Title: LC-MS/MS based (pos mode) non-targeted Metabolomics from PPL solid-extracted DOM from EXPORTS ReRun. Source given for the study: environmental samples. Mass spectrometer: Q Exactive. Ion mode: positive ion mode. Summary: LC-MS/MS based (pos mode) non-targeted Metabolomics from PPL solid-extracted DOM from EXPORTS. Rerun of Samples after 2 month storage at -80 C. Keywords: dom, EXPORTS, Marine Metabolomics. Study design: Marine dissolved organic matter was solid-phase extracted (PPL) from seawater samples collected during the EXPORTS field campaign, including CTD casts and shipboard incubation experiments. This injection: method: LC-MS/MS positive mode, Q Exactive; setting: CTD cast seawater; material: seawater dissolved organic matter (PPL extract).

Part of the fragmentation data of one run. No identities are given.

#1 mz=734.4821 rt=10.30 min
74.0971[999]
147.1854[135]
183.1621[484]
185.1592[455]

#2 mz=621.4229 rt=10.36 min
74.0970[999]
147.1857[100]
183.1623[490]
185.1592[112]
218.0889[85]

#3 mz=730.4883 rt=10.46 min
74.0970[999]
147.1857[157]
183.1623[850]
185.1595[203]
216.9895[168]
292.2284[44]
303.3231[46]

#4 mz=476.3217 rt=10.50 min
57.0706[134]
74.0970[999]
80.9482[62]
82.9456[74]
88.1012[55]
204.2593[59]
217.7767[351]
303.3329[90]
358.1491[98]

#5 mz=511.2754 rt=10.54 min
57.0706[110]
74.0970[999]
87.0444[47]
219.2110[250]
303.3280[76]

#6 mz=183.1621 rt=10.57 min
57.0706[72]
72.9378[86]
74.0970[999]
113.9639[215]
131.9742[106]
141.9586[43]
159.9694[70]

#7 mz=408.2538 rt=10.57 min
57.0705[125]
74.0970[999]
80.9480[123]
218.2494[394]
303.3191[70]
335.1643[110]
386.2848[60]

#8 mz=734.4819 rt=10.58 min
57.0706[40]
74.0970[999]
147.1856[84]
183.1622[305]
185.1593[321]
217.9160[145]

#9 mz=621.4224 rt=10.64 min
74.0970[999]
147.1856[74]
183.1622[508]
185.1594[110]

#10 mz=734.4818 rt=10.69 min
74.0970[999]
147.1859[115]
183.1622[431]
185.1592[440]
216.9332[78]
216.9601[107]
294.2224[42]

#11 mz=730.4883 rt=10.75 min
74.0970[999]
147.1856[127]
183.1623[681]
185.1593[136]

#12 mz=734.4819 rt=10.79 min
74.0970[999]
147.1858[139]
183.1623[518]
185.1592[489]
216.9517[95]
294.2253[43]

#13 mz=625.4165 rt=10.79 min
74.0970[999]
147.1856[93]
183.1622[210]
185.1593[336]
219.1345[64]

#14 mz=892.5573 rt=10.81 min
74.0971[791]
147.1855[128]
183.1621[999]
185.1593[131]
219.9500[143]
292.2277[81]
401.2924[171]
403.2881[142]

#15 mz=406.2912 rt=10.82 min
57.0705[45]
74.0970[999]
75.1004[150]

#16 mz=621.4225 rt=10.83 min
74.0971[999]
147.1858[109]
183.1624[516]
185.1593[130]

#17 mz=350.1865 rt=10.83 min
74.0970[999]
80.9484[73]
89.0603[42]
96.0789[150]
132.0553[635]
303.3310[62]
320.2429[46]
322.2590[160]
340.2693[230]

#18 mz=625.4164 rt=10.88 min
74.0970[999]
147.1854[96]
183.1624[246]
185.1593[342]

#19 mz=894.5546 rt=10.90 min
74.0970[864]
147.1858[149]
183.1623[999]
185.1590[304]
216.9184[41]
216.9440[201]
292.2280[50]
294.2257[53]
303.3313[42]
401.2951[151]
403.2915[229]
405.2871[47]

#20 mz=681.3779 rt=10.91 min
74.0970[999]
96.0785[48]
132.0551[564]
134.0521[234]
183.1626[121]
185.1588[83]
205.1439[112]
241.1194[60]
243.1169[96]
352.1836[64]

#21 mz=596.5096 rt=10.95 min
57.0706[105]
74.0970[999]
102.9725[49]
142.8747[47]
189.8664[43]
217.1538[360]
248.9598[42]
303.3213[97]
390.7222[44]

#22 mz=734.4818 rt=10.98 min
74.0970[999]
147.1857[151]
183.1623[431]
185.1593[419]
216.9587[113]

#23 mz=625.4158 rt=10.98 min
74.0970[999]
147.1852[85]
183.1621[227]
185.1595[304]

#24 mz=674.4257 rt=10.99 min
74.0970[999]
147.1856[132]
183.1623[625]
185.1592[145]
219.0208[139]

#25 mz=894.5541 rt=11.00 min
74.0970[852]
147.1858[184]
183.1623[999]
185.1591[299]
292.2281[92]
294.2255[50]
303.3282[41]
401.2926[132]
403.2904[231]
405.2859[42]

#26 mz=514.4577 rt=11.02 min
74.0971[999]
183.1620[118]
185.1593[151]
303.3202[74]

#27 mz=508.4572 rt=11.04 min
57.0706[105]
74.0970[999]
217.9023[130]
303.3327[46]

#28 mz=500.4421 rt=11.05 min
57.0706[93]
61.0083[45]
74.0971[999]
88.0651[45]
97.8646[48]
217.8217[310]
239.2371[147]
278.8238[51]
450.9246[51]

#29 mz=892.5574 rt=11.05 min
62.9740[45]
74.0970[872]
147.1854[156]
174.0916[48]
180.1007[43]
183.1624[999]
185.1591[146]
292.2296[79]
401.2909[189]
403.2896[100]
407.7794[53]
456.2688[45]
757.2424[54]

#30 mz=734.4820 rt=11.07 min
74.0970[999]
147.1856[150]
183.1621[531]
185.1592[459]
294.2246[58]

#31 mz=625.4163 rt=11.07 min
74.0970[999]
75.1004[43]
147.1855[79]
183.1623[234]
185.1593[365]
217.0191[65]
217.0458[97]
303.3270[47]

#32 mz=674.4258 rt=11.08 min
74.0971[999]
147.1857[102]
183.1624[733]
185.1594[143]
218.9872[204]
292.2285[45]

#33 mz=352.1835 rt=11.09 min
74.0970[999]
80.9482[81]
96.0787[178]
115.1467[40]
132.0553[524]
134.0522[202]
211.1546[45]
217.1989[145]
217.2258[205]
303.3324[104]

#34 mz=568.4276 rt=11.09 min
57.0706[68]
74.0970[999]
132.0554[219]

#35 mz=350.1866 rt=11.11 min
55.0746[44]
66.9944[47]
74.0971[999]
80.9488[106]
96.0792[114]
132.0552[548]
281.7170[52]
303.3150[70]
303.3481[62]

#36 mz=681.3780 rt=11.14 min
57.0705[43]
74.0970[999]
75.1002[50]
132.0552[409]
134.0520[208]
183.1621[103]
205.1429[65]
207.1415[42]
241.1193[71]
243.1187[58]
352.1815[43]

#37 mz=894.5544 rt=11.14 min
74.0971[999]
147.1856[146]
183.1622[956]
185.1591[360]
217.8013[128]
217.8281[85]
292.2260[44]
294.2217[79]
303.3189[54]
401.2940[147]
403.2905[207]
405.2884[51]
752.8495[42]

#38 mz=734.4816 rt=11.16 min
74.0970[999]
147.1855[125]
183.1621[522]
185.1592[466]
216.9432[117]
294.2253[48]

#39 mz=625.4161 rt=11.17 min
74.0970[999]
75.1003[52]
147.1854[81]
183.1621[294]
185.1593[360]

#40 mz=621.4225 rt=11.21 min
74.0970[999]
147.1856[103]
183.1624[468]
185.1594[132]

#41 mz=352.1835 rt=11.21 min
74.0971[999]
80.9484[66]
96.0787[101]
132.0552[306]
134.0525[191]
181.7812[59]
196.8852[60]
303.2341[57]
303.3243[117]

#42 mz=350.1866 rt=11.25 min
57.0706[57]
62.9107[45]
74.0971[999]
74.9842[53]
80.9485[114]
82.9452[49]
96.0786[155]
132.0553[610]
219.9517[134]
219.9777[120]
303.3404[54]

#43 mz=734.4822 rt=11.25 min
74.0970[999]
147.1857[126]
183.1623[496]
185.1592[449]
294.2256[50]

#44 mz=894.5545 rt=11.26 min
74.0970[848]
147.1853[149]
183.1623[999]
185.1597[340]
292.2280[75]
294.2255[50]
401.2942[120]
403.2924[202]

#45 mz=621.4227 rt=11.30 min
74.0970[999]
147.1856[107]
183.1623[520]
185.1592[124]

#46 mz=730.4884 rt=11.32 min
74.0970[999]
147.1857[150]
183.1623[915]
185.1593[188]
292.2263[48]

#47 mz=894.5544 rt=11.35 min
74.0971[864]
77.0851[42]
147.1852[145]
183.1625[999]
185.1593[386]
196.1716[52]
203.1940[55]
292.2264[87]
294.2227[70]
303.3090[81]
303.3462[95]
305.9537[49]
401.2923[170]
403.2912[245]
405.2847[71]
601.3771[56]
801.2743[57]

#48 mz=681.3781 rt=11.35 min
57.0705[50]
74.0970[999]
108.9080[41]
132.0552[544]
134.0517[218]
183.1622[95]
185.1588[72]
205.1438[79]
207.1405[52]
241.1219[58]
243.1167[55]
303.3318[58]
618.8939[41]

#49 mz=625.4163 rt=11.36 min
74.0970[999]
75.1002[58]
147.1855[83]
183.1620[224]
185.1594[284]

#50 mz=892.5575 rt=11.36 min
74.0971[759]
147.1855[144]
183.1624[999]
185.1594[97]
292.2284[69]
303.3205[45]
401.2938[224]
403.2910[133]

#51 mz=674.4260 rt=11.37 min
71.1054[46]
74.0971[999]
147.1856[84]
183.1625[696]
185.1593[133]
217.1517[111]
217.1770[463]
303.3199[89]

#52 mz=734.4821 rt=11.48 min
74.0971[999]
75.1007[40]
147.1857[102]
183.1624[380]
184.1664[53]
185.1591[451]
303.3200[60]

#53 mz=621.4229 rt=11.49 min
74.0970[999]
147.1856[110]
183.1623[519]
185.1594[135]
217.1740[94]

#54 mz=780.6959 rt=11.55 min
74.0969[107]
135.0854[36]
450.7598[38]
499.4222[537]
710.7504[36]
780.6942[999]

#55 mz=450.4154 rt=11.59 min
57.0706[95]
74.0971[999]
129.9875[49]
303.3297[54]

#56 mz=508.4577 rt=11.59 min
57.0707[84]
74.0970[999]
218.9114[139]
218.9375[207]
246.7465[59]
316.9929[57]

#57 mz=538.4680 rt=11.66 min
57.0706[67]
74.0971[999]
140.8636[54]
192.9109[56]
303.3384[68]

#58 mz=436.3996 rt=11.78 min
57.0708[96]
74.0971[999]
100.0768[67]
217.0928[161]
217.1185[429]
303.3243[131]

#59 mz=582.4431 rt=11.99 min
57.0707[56]
74.0971[999]
226.1511[57]
229.1890[65]
276.9270[60]
302.2384[70]
303.3281[114]
313.6828[52]
357.1490[68]
372.7070[55]
546.9993[60]

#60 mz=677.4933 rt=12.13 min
59.9593[52]
74.0752[49]
74.0970[999]
128.0753[52]
217.0004[282]
217.0275[249]
303.3430[77]
357.1429[65]
470.5072[61]
553.0205[64]
642.5875[53]
